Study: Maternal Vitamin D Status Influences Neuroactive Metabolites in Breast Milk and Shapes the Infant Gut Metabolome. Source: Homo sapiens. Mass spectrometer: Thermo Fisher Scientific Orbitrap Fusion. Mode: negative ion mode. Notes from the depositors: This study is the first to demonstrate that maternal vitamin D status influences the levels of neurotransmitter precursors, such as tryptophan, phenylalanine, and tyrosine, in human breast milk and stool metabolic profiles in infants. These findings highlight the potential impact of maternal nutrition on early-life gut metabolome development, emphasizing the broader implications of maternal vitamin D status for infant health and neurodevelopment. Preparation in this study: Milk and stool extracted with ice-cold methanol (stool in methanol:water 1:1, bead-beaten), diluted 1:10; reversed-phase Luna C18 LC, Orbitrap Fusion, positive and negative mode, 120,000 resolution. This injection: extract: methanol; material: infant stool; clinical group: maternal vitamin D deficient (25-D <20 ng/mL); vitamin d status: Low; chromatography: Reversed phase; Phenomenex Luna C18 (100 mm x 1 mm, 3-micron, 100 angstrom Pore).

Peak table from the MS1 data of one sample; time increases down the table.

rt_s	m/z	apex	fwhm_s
1405	118.927	1.7e4	44
1406	158.082	1.3e5	14
1406	145.051	3.0e4	26
1407	365.230	4.0e4	11
1408	144.067	4.8e4	10
1409	115.921	6.1e4	5
1409	100.934	4.2e4	4
1409	117.929	5.7e4	2
1412	362.983	2.6e4	12
1412	419.977	2.0e4	109
1412	146.923	1.9e4	5
1414	362.955	2.6e4	5
1414	100.934	4.0e4	2
1415	117.929	5.8e4	7
1415	353.231	2.1e4	10
1417	318.968	1.7e4	25
1417	144.067	5.1e4	25
1418	117.929	5.6e4	2
1419	115.921	5.4e4	11
1419	129.056	4.3e4	28
1419	100.934	4.2e4	2
1419	192.929	3.6e4	108
1420	362.983	2.7e4	7
1422	112.986	9.3e4	18
1422	100.934	4.2e4	3
1423	115.921	6.2e4	6
1423	178.843	2.4e4	97
1424	362.983	2.8e4	5
1425	117.929	5.7e4	7
1425	100.934	4.2e4	5
1425	158.082	1.2e5	6
1427	383.153	8.7e4	22
1429	112.985	8.5e4	2
1429	362.955	2.8e4	8
1429	318.968	1.8e4	17
1430	117.929	5.7e4	4
1430	144.923	7.2e4	44
1430	100.934	4.2e4	3
1430	284.223	2.3e4	9
1430	384.156	1.8e4	23
